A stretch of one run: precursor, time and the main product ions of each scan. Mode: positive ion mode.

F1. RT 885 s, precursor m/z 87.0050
<msms>
<ion mz="81.9998" intensity="27"/>
<ion mz="84.0162" intensity="23"/>
<ion mz="87.0049" intensity="100"/>
</msms>

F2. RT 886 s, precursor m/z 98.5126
<msms>
<ion mz="78.0000" intensity="10"/>
<ion mz="86.0069" intensity="8"/>
<ion mz="87.0053" intensity="86"/>
<ion mz="90.9479" intensity="5"/>
<ion mz="95.0124" intensity="9"/>
<ion mz="96.0101" intensity="100"/>
<ion mz="97.0099" intensity="7"/>
</msms>

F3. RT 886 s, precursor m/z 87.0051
<msms>
<ion mz="77.0008" intensity="100"/>
<ion mz="84.0176" intensity="38"/>
<ion mz="87.0029" intensity="32"/>
</msms>

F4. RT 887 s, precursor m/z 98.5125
<msms>
<ion mz="77.9992" intensity="8"/>
<ion mz="86.0081" intensity="7"/>
<ion mz="87.0051" intensity="100"/>
<ion mz="90.9473" intensity="7"/>
<ion mz="95.0131" intensity="5"/>
<ion mz="96.0097" intensity="81"/>
<ion mz="97.0109" intensity="9"/>
</msms>

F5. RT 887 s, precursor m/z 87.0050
<msms>
<ion mz="77.9997" intensity="58"/>
<ion mz="87.0063" intensity="100"/>
</msms>

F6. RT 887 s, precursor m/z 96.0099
<msms>
<ion mz="85.0064" intensity="33"/>
<ion mz="86.0064" intensity="92"/>
<ion mz="87.0053" intensity="100"/>
<ion mz="90.9503" intensity="14"/>
<ion mz="94.0106" intensity="56"/>
<ion mz="96.0084" intensity="30"/>
</msms>

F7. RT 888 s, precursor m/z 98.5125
<msms>
<ion mz="77.9999" intensity="6"/>
<ion mz="86.0082" intensity="10"/>
<ion mz="87.0055" intensity="95"/>
<ion mz="90.9483" intensity="6"/>
<ion mz="95.0131" intensity="7"/>
<ion mz="96.0102" intensity="100"/>
</msms>

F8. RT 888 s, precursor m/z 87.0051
<msms>
<ion mz="74.9413" intensity="16"/>
<ion mz="77.0014" intensity="17"/>
<ion mz="84.0168" intensity="27"/>
<ion mz="87.0052" intensity="100"/>
</msms>

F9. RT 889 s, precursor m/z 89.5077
<msms>
<ion mz="78.0005" intensity="9"/>
<ion mz="86.0074" intensity="7"/>
<ion mz="87.0048" intensity="100"/>
</msms>

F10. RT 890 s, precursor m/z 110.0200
<msms>
<ion mz="78.0005" intensity="12"/>
<ion mz="86.0078" intensity="8"/>
<ion mz="87.0050" intensity="100"/>
<ion mz="95.0127" intensity="8"/>
<ion mz="96.0098" intensity="68"/>
<ion mz="98.0152" intensity="10"/>
<ion mz="99.0135" intensity="32"/>
<ion mz="105.0143" intensity="9"/>
</msms>

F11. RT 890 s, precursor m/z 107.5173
<msms>
<ion mz="77.0019" intensity="12"/>
<ion mz="82.0029" intensity="7"/>
<ion mz="86.0087" intensity="65"/>
<ion mz="95.0125" intensity="100"/>
<ion mz="95.1326" intensity="6"/>
<ion mz="96.0100" intensity="34"/>
<ion mz="98.0159" intensity="14"/>
<ion mz="98.9545" intensity="15"/>
<ion mz="99.0124" intensity="8"/>
<ion mz="100.9425" intensity="7"/>
<ion mz="104.0166" intensity="8"/>
</msms>

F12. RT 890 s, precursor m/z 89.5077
<msms>
<ion mz="77.9994" intensity="11"/>
<ion mz="86.0072" intensity="13"/>
<ion mz="87.0049" intensity="100"/>
</msms>

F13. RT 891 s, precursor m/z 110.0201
<msms>
<ion mz="78.0000" intensity="12"/>
<ion mz="86.0076" intensity="6"/>
<ion mz="87.0050" intensity="100"/>
<ion mz="95.0117" intensity="5"/>
<ion mz="96.0098" intensity="48"/>
<ion mz="98.0148" intensity="7"/>
<ion mz="99.0133" intensity="31"/>
</msms>

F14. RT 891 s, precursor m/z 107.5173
<msms>
<ion mz="77.0029" intensity="52"/>
<ion mz="84.0163" intensity="25"/>
<ion mz="86.0071" intensity="100"/>
<ion mz="86.0451" intensity="12"/>
<ion mz="87.0046" intensity="38"/>
<ion mz="93.0221" intensity="73"/>
<ion mz="94.0225" intensity="28"/>
<ion mz="95.0096" intensity="69"/>
<ion mz="96.0100" intensity="81"/>
<ion mz="97.0057" intensity="19"/>
<ion mz="97.9530" intensity="75"/>
<ion mz="99.0161" intensity="23"/>
</msms>

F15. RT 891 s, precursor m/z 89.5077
<msms>
<ion mz="77.9997" intensity="5"/>
<ion mz="86.0065" intensity="8"/>
<ion mz="87.0049" intensity="100"/>
</msms>

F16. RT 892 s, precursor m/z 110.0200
<msms>
<ion mz="78.0001" intensity="13"/>
<ion mz="86.0073" intensity="7"/>
<ion mz="87.0049" intensity="100"/>
<ion mz="95.0124" intensity="6"/>
<ion mz="96.0098" intensity="78"/>
<ion mz="97.0095" intensity="5"/>
<ion mz="98.0147" intensity="13"/>
<ion mz="99.0132" intensity="43"/>
<ion mz="105.0152" intensity="7"/>
</msms>

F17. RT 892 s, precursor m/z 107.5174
<msms>
<ion mz="75.0119" intensity="8"/>
<ion mz="76.9981" intensity="12"/>
<ion mz="77.9995" intensity="10"/>
<ion mz="78.9988" intensity="11"/>
<ion mz="84.0182" intensity="6"/>
<ion mz="86.0076" intensity="100"/>
<ion mz="86.0931" intensity="5"/>
<ion mz="87.0048" intensity="42"/>
<ion mz="87.8962" intensity="6"/>
<ion mz="93.0206" intensity="11"/>
<ion mz="95.0124" intensity="38"/>
<ion mz="95.0321" intensity="9"/>
<ion mz="96.0133" intensity="14"/>
<ion mz="97.9547" intensity="8"/>
<ion mz="98.0170" intensity="13"/>
<ion mz="101.0196" intensity="9"/>
<ion mz="104.0183" intensity="19"/>
</msms>

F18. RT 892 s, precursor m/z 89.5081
<msms>
<ion mz="78.0004" intensity="8"/>
<ion mz="86.0072" intensity="14"/>
<ion mz="87.0051" intensity="100"/>
</msms>

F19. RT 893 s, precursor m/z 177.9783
<msms>
<ion mz="84.9584" intensity="42"/>
<ion mz="115.9604" intensity="38"/>
<ion mz="119.0480" intensity="94"/>
<ion mz="120.9696" intensity="36"/>
<ion mz="126.9716" intensity="58"/>
<ion mz="128.9507" intensity="64"/>
<ion mz="131.0014" intensity="50"/>
<ion mz="132.9686" intensity="100"/>
<ion mz="135.9184" intensity="36"/>
<ion mz="135.9463" intensity="72"/>
<ion mz="137.9615" intensity="36"/>
<ion mz="137.9779" intensity="36"/>
<ion mz="143.9757" intensity="38"/>
<ion mz="149.0106" intensity="44"/>
<ion mz="155.9793" intensity="72"/>
<ion mz="162.9724" intensity="41"/>
<ion mz="165.9752" intensity="56"/>
<ion mz="167.0198" intensity="86"/>
</msms>

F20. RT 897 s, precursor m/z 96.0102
<msms>
<ion mz="78.0006" intensity="10"/>
<ion mz="86.0069" intensity="10"/>
<ion mz="87.0051" intensity="100"/>
<ion mz="90.9494" intensity="6"/>
<ion mz="96.0103" intensity="36"/>
</msms>

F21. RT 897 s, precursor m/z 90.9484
<msms>
<ion mz="77.9999" intensity="11"/>
<ion mz="87.0051" intensity="100"/>
<ion mz="90.9485" intensity="13"/>
</msms>

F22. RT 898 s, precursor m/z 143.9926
<msms>
<ion mz="84.9615" intensity="37"/>
<ion mz="97.9686" intensity="99"/>
<ion mz="98.9719" intensity="13"/>
<ion mz="98.9861" intensity="10"/>
<ion mz="101.0070" intensity="9"/>
<ion mz="101.0212" intensity="10"/>
<ion mz="113.9633" intensity="95"/>
<ion mz="114.9676" intensity="14"/>
<ion mz="115.9634" intensity="36"/>
<ion mz="116.9720" intensity="22"/>
<ion mz="118.9373" intensity="14"/>
<ion mz="118.9671" intensity="18"/>
<ion mz="121.9653" intensity="100"/>
<ion mz="122.0158" intensity="12"/>
<ion mz="128.0514" intensity="12"/>
<ion mz="131.9736" intensity="74"/>
<ion mz="133.9668" intensity="9"/>
<ion mz="136.9544" intensity="17"/>
</msms>

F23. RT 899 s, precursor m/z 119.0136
<msms>
<ion mz="74.9422" intensity="44"/>
<ion mz="76.9351" intensity="100"/>
<ion mz="81.9990" intensity="33"/>
<ion mz="84.9601" intensity="27"/>
<ion mz="86.0602" intensity="46"/>
<ion mz="89.0400" intensity="37"/>
<ion mz="89.9615" intensity="33"/>
<ion mz="90.9477" intensity="24"/>
<ion mz="92.9038" intensity="28"/>
<ion mz="94.0175" intensity="38"/>
<ion mz="98.0195" intensity="72"/>
<ion mz="98.9802" intensity="38"/>
<ion mz="99.9605" intensity="25"/>
<ion mz="111.9680" intensity="42"/>
<ion mz="111.9868" intensity="30"/>
<ion mz="113.9643" intensity="56"/>
<ion mz="115.9731" intensity="37"/>
<ion mz="116.9719" intensity="86"/>
</msms>

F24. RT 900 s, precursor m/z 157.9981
<msms>
<ion mz="90.9497" intensity="44"/>
<ion mz="97.9688" intensity="53"/>
<ion mz="106.9909" intensity="23"/>
<ion mz="107.9516" intensity="29"/>
<ion mz="113.9630" intensity="76"/>
<ion mz="114.9724" intensity="75"/>
<ion mz="115.9773" intensity="24"/>
<ion mz="117.9323" intensity="22"/>
<ion mz="118.9414" intensity="24"/>
<ion mz="128.9493" intensity="66"/>
<ion mz="131.9722" intensity="40"/>
<ion mz="132.9579" intensity="62"/>
<ion mz="133.9569" intensity="20"/>
<ion mz="135.9449" intensity="100"/>
<ion mz="146.9592" intensity="21"/>
<ion mz="150.9669" intensity="55"/>
<ion mz="153.9546" intensity="72"/>
<ion mz="155.9722" intensity="22"/>
</msms>

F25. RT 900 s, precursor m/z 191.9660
<msms>
<ion mz="90.9023" intensity="16"/>
<ion mz="92.9649" intensity="9"/>
<ion mz="107.0507" intensity="9"/>
<ion mz="116.9166" intensity="12"/>
<ion mz="120.0844" intensity="10"/>
<ion mz="121.9673" intensity="9"/>
<ion mz="132.9567" intensity="15"/>
<ion mz="134.9758" intensity="8"/>
<ion mz="147.0223" intensity="8"/>
<ion mz="148.9899" intensity="8"/>
<ion mz="151.9687" intensity="8"/>
<ion mz="155.9765" intensity="9"/>
<ion mz="164.9848" intensity="100"/>
<ion mz="165.9835" intensity="8"/>
<ion mz="167.9777" intensity="31"/>
<ion mz="170.9755" intensity="21"/>
<ion mz="177.0010" intensity="10"/>
<ion mz="186.9416" intensity="8"/>
</msms>

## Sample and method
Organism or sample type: Mus musculus
Instrument: maXis
Preparation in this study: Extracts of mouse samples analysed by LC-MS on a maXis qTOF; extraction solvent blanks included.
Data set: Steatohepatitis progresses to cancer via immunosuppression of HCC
